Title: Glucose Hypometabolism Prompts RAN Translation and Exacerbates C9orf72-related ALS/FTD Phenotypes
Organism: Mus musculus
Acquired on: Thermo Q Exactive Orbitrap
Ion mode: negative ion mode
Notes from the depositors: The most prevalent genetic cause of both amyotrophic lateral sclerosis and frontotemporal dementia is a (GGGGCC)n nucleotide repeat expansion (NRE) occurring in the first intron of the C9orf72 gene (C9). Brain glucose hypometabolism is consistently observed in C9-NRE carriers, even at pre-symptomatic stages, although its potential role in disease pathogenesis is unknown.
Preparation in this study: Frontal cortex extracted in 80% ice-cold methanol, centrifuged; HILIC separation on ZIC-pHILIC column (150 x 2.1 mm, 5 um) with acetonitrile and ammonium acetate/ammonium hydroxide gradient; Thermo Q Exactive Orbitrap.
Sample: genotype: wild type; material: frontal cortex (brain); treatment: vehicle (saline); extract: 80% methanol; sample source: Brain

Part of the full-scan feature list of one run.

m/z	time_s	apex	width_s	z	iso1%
344.059	675	6.2e5	11	1	18
233.030	675	5.4e5	30	-	-
190.035	675	5.4e5	14	-	-
112.988	675	3.4e5	14	-	-
234.991	675	3.1e5	12	-	-
358.046	676	4.6e6	13	-	-
147.043	676	7.8e5	12	-	-
87.009	676	5.9e5	9	-	-
393.013	676	3.3e5	9	-	-
174.017	677	5.0e6	26	-	-
175.017	677	1.8e6	14	-	-
174.962	677	9.5e5	14	1	8
175.031	677	9.3e5	17	-	-
145.998	677	7.9e5	13	-	-
350.049	677	7.0e5	15	-	-
175.035	677	6.8e5	15	-	-
351.056	679	1.9e7	12	1	13
174.965	679	7.4e5	8	1	11
175.087	679	6.9e5	12	-	-
373.038	679	6.6e5	8	1	41
146.000	679	5.8e5	12	-	-
437.019	679	5.8e5	14	-	-
361.047	679	4.7e5	13	1	13
175.012	680	3.3e5	14	3	38
119.035	681	4.8e6	15	-	-
202.072	681	3.2e5	12	-	-
160.061	682	1.4e6	9	1	9
367.051	683	1.8e6	24	1	13
141.017	683	1.5e6	18	-	-
385.062	683	9.0e5	24	1	14
101.024	686	9.7e5	6	-	-
308.062	687	3.3e6	10	1	11
88.040	687	1.2e6	6	1	2
382.550	687	4.8e5	15	2	32
115.003	688	2.4e6	14	-	-
129.019	688	1.5e6	18	-	-
287.049	688	1.0e6	10	1	8
363.073	688	9.0e5	12	-	-
324.057	688	4.1e5	12	1	14
132.030	689	1.3e8	11	1	5
328.973	689	4.4e5	11	1	6
214.033	689	3.4e5	12	-	-
287.017	690	1.5e6	11	1	9
274.104	690	1.2e6	11	1	12
244.022	690	8.7e5	10	1	7
114.019	690	6.8e5	10	1	3
133.027	690	4.7e5	11	-	-
239.077	692	3.7e7	13	1	9
179.056	692	1.9e7	13	1	7
110.985	692	8.1e6	11	1	1
89.024	692	4.8e6	16	-	-
218.067	692	1.7e6	11	1	8
188.962	692	1.6e6	10	-	-
78.959	692	1.1e6	8	-	-
132.025	692	8.5e5	5	-	-
285.001	692	6.8e5	10	1	9
282.944	692	6.4e5	7	-	-
364.994	692	5.4e5	11	1	11
215.033	692	5.3e5	14	1	9
291.048	693	1.1e6	8	1	10
266.940	693	7.9e5	11	-	-
222.978	693	7.9e5	8	-	-
87.009	693	5.1e5	56	-	-
303.012	693	3.3e5	17	-	-
140.012	694	2.6e6	4	-	-
367.105	694	4.7e5	11	1	12
141.017	695	1.6e6	40	-	-
449.070	695	1.6e6	10	1	17
165.019	695	1.4e6	13	1	10
273.038	696	1.8e7	10	1	7
231.062	696	1.7e6	10	1	8
300.049	696	3.8e5	21	-	-
129.019	698	1.8e6	18	-	-
364.088	698	7.1e5	10	1	15
188.056	699	2.1e7	10	1	8
112.985	699	4.4e5	7	-	-
89.024	700	4.8e6	17	-	-
78.959	700	1.2e6	7	-	-
261.072	700	1.1e6	11	1	8
170.046	700	3.3e5	11	-	-
140.012	701	2.2e7	12	-	-
281.030	701	1.3e6	10	1	6
145.050	701	5.1e5	13	-	-
222.015	702	3.7e5	14	-	-
161.045	704	4.3e6	11	1	6
78.959	704	1.0e6	7	-	-
382.100	705	4.6e5	10	1	15
360.070	705	4.5e5	6	1	8
135.030	706	1.4e6	23	-	-
304.044	706	7.0e5	6	1	9
363.033	706	6.5e5	6	1	11
347.038	706	5.9e5	6	1	12
248.983	706	5.5e5	7	-	-
204.051	706	5.2e5	7	1	6
207.014	706	3.9e5	25	1	7
326.961	706	3.8e5	6	-	-
171.006	707	1.2e7	10	1	3
229.011	707	5.6e6	10	1	6
343.020	707	1.7e6	7	1	6
401.025	707	6.5e5	7	1	10
